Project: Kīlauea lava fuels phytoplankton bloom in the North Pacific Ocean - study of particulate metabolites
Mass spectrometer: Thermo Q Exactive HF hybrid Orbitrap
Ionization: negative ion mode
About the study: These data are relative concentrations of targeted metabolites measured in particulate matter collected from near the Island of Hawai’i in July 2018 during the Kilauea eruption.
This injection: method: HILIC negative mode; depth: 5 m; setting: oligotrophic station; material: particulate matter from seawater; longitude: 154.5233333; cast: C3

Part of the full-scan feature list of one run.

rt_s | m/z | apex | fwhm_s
669 | 242.0800 | 9.3e4 | 8
669 | 222.7648 | 5.5e4 | 7
669 | 117.9277 | 3.7e4 | 8
669 | 166.9273 | 2.3e5 | 33
669 | 208.9406 | 1.3e5 | 28
669 | 208.9496 | 5.3e4 | 17
670 | 152.9469 | 2.6e5 | 27
670 | 95.9750 | 1.1e5 | 7
670 | 210.9382 | 9.3e4 | 20
670 | 292.0727 | 7.5e4 | 7
670 | 74.9607 | 4.7e4 | 10
671 | 134.9809 | 1.9e5 | 9
671 | 153.9476 | 5.7e4 | 39
671 | 135.0059 | 4.9e4 | 11
671 | 284.2681 | 4.6e4 | 16
671 | 182.9050 | 4.3e4 | 10
671 | 103.9886 | 4.1e4 | 16
671 | 239.1400 | 3.0e4 | 8
672 | 120.9538 | 3.1e5 | 35
672 | 176.8167 | 2.1e5 | 22
672 | 168.9245 | 1.2e5 | 36
672 | 233.1545 | 4.2e4 | 19
672 | 61.0092 | 4.0e4 | 11
672 | 140.9646 | 3.5e4 | 10
672 | 165.0400 | 3.4e4 | 8
673 | 60.8694 | 2.1e5 | 13
673 | 224.9185 | 9.1e4 | 30
673 | 216.7806 | 6.2e4 | 20
673 | 264.9431 | 4.4e4 | 20
673 | 129.0549 | 4.3e4 | 6
674 | 136.9314 | 4.3e4 | 17
674 | 207.9530 | 3.7e4 | 9
674 | 185.0451 | 3.2e4 | 14
675 | 93.0334 | 9.9e4 | 15
675 | 61.0268 | 9.5e4 | 18
675 | 60.9736 | 6.0e4 | 15
675 | 209.9417 | 5.5e4 | 27
675 | 154.9232 | 3.9e4 | 21
676 | 121.9546 | 3.9e4 | 13
676 | 211.2818 | 3.3e4 | 11
676 | 223.7980 | 2.7e4 | 7
677 | 134.9809 | 2.0e5 | 7
677 | 79.9562 | 1.3e5 | 17
677 | 404.5597 | 8.2e4 | 19
677 | 176.9561 | 5.7e4 | 20
677 | 211.7863 | 4.0e4 | 7
677 | 148.9489 | 3.4e4 | 11
677 | 249.9882 | 3.3e4 | 7
677 | 157.0003 | 2.9e4 | 7
678 | 118.0403 | 1.1e5 | 10
678 | 152.9259 | 6.9e4 | 57
678 | 60.9797 | 5.3e4 | 7
678 | 248.0544 | 5.1e4 | 10
678 | 130.0274 | 4.5e4 | 11
679 | 214.0801 | 1.2e5 | 16
679 | 61.0169 | 1.0e5 | 18
679 | 214.7830 | 5.1e4 | 18
679 | 188.9030 | 4.1e4 | 12
680 | 150.9374 | 3.8e4 | 20
681 | 161.0449 | 6.6e4 | 11
681 | 61.9981 | 6.2e4 | 8
681 | 103.9979 | 4.1e4 | 23
681 | 194.9227 | 3.6e4 | 23
682 | 239.1131 | 4.0e4 | 25
683 | 137.9396 | 5.2e4 | 33
683 | 74.9607 | 3.3e4 | 8
684 | 114.9352 | 2.7e5 | 28
684 | 152.9704 | 5.1e4 | 12
685 | 167.0569 | 4.5e4 | 18
685 | 239.1070 | 3.7e4 | 23
685 | 135.0059 | 3.6e4 | 8
686 | 138.0316 | 7.9e4 | 7
688 | 178.9449 | 6.5e4 | 85
688 | 193.0174 | 5.0e4 | 6
688 | 157.0117 | 4.7e4 | 9
688 | 222.9698 | 3.6e4 | 10
688 | 121.9548 | 3.5e4 | 6
688 | 60.9566 | 1.1e5 | 34
688 | 226.9157 | 7.2e4 | 25
688 | 283.6296 | 4.8e4 | 27
689 | 196.0645 | 8.3e4 | 12
689 | 189.0766 | 6.4e4 | 7
689 | 98.0236 | 4.4e4 | 27
691 | 107.0353 | 3.1e5 | 6
691 | 109.0397 | 1.7e5 | 7
691 | 129.0548 | 5.2e4 | 8
691 | 61.0095 | 5.2e4 | 27
691 | 118.0402 | 5.1e4 | 10
691 | 111.0189 | 4.9e4 | 27
691 | 239.1401 | 4.6e4 | 21
691 | 130.9827 | 3.9e4 | 12
692 | 61.0030 | 8.9e4 | 7
692 | 61.0096 | 7.4e4 | 16
692 | 87.0076 | 6.2e4 | 29
692 | 168.0146 | 5.7e4 | 10
692 | 207.9529 | 4.7e4 | 9
693 | 96.9837 | 5.6e4 | 26
693 | 185.0412 | 4.4e4 | 4
694 | 154.9467 | 2.0e5 | 22
694 | 127.0503 | 1.5e5 | 7
